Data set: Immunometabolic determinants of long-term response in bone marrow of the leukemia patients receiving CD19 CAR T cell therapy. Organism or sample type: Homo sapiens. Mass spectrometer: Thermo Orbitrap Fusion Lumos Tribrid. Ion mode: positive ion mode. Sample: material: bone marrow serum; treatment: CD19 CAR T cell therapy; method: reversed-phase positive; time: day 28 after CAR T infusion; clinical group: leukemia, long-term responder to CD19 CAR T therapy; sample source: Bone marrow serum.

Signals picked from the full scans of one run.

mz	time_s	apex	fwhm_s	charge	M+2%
588.432	536	8.6e5	6	1	-
209.154	538	4.0e6	5	1	-
100.510	538	3.5e6	26	-	-
605.333	538	6.2e5	2	-	-
195.123	538	1.5e6	111	-	-
597.270	538	1.4e6	3	1	-
544.405	538	1.0e6	7	-	-
583.254	538	8.2e5	3	1	-
582.247	538	6.0e5	4	-	-
500.379	539	1.3e6	7	1	-
456.353	540	1.1e6	7	1	-
179.107	541	9.9e5	10	-	-
209.117	541	3.3e6	3	-	-
251.128	541	2.2e6	3	-	-
277.216	541	5.3e5	4	-	-
460.204	542	3.2e6	3	1	-
526.265	542	3.1e6	2	1	-
237.185	542	1.5e6	3	-	-
255.196	542	1.3e6	3	-	-
412.327	542	1.2e6	5	-	-
271.242	542	6.4e5	2	-	-
277.178	542	5.2e5	2	-	-
311.185	543	2.9e6	2	-	-
299.183	543	7.4e5	2	-	-
415.212	543	6.8e5	2	-	-
331.002	543	2.0e6	3	-	-
251.000	543	8.5e5	3	-	-
367.173	543	6.3e5	18	-	-
252.997	543	5.4e5	3	-	-
171.138	544	2.8e6	3	-	-
343.209	544	2.2e6	2	-	-
338.254	544	2.2e6	2	-	-
321.227	544	1.7e6	2	-	-
778.551	545	7.4e5	7	1	-
112.018	545	4.1e6	6	-	-
382.280	545	2.8e6	2	-	-
362.217	545	2.1e6	10	1	-
172.170	545	1.7e6	3	-	-
387.235	545	8.8e5	2	-	-
441.210	545	5.5e5	10	-	-
378.240	546	1.4e6	3	-	-
480.213	546	8.2e5	3	-	-
330.337	546	1.3e6	2	-	-
734.526	546	1.3e6	7	1	-
594.377	546	5.3e5	16	-	-
690.499	547	1.5e6	8	1	-
559.392	547	6.0e5	8	-	-
194.118	549	4.3e6	3	-	-
480.345	549	3.3e6	22	1	-
424.342	550	3.2e6	2	-	-
646.473	550	2.0e6	7	1	-
537.379	550	8.0e5	7	2	-
427.167	550	6.8e5	3	-	-
285.094	550	1.8e6	4	1	-
515.366	550	1.4e6	6	2	-
429.183	550	7.9e5	3	-	-
378.212	551	2.9e6	3	1	-
602.447	551	2.4e6	7	1	11
493.353	551	1.2e6	7	2	-
406.244	551	9.5e5	3	-	-
140.986	552	2.7e6	19	-	-
471.842	552	7.0e5	8	-	-
559.425	552	6.4e5	7	-	-
548.371	553	1.6e6	18	1	-
540.366	553	1.0e6	3	1	-
676.465	553	5.7e5	8	-	-
558.421	554	2.6e6	7	-	-
119.085	554	4.0e6	2	-	-
250.119	554	2.0e6	3	-	-
135.080	554	1.5e6	3	-	-
281.138	554	1.5e6	3	-	-
453.167	554	1.3e6	2	-	-
178.290	554	9.6e5	5	-	-
654.453	554	6.1e5	7	2	-
514.395	555	2.3e6	7	1	-
449.327	555	1.3e6	7	2	-
471.340	555	1.1e6	9	-	-
836.593	555	9.5e5	9	-	-
209.190	555	5.4e5	6	-	-
115.964	556	2.6e6	40	-	-
432.311	556	8.6e5	2	-	-
610.928	556	6.8e5	7	2	-
140.986	557	2.8e6	5	-	-
588.413	557	1.5e6	8	2	-
335.220	557	7.7e5	6	-	-
313.238	557	6.8e5	5	-	-
427.314	557	1.1e6	7	2	-
632.439	557	8.8e5	7	2	-
235.133	557	7.8e5	6	-	-
566.400	558	1.7e6	7	1	-
610.426	558	1.1e6	9	1	-
383.168	558	8.3e5	5	-	-
792.567	558	2.2e6	8	1	16
284.331	558	8.0e5	2	-	-
400.342	559	3.9e6	2	1	-
470.369	559	2.2e6	5	1	-
748.541	559	3.4e6	7	1	10
566.902	559	1.2e6	7	2	-
172.170	559	5.8e5	3	-	-
209.154	560	8.8e5	3	-	-
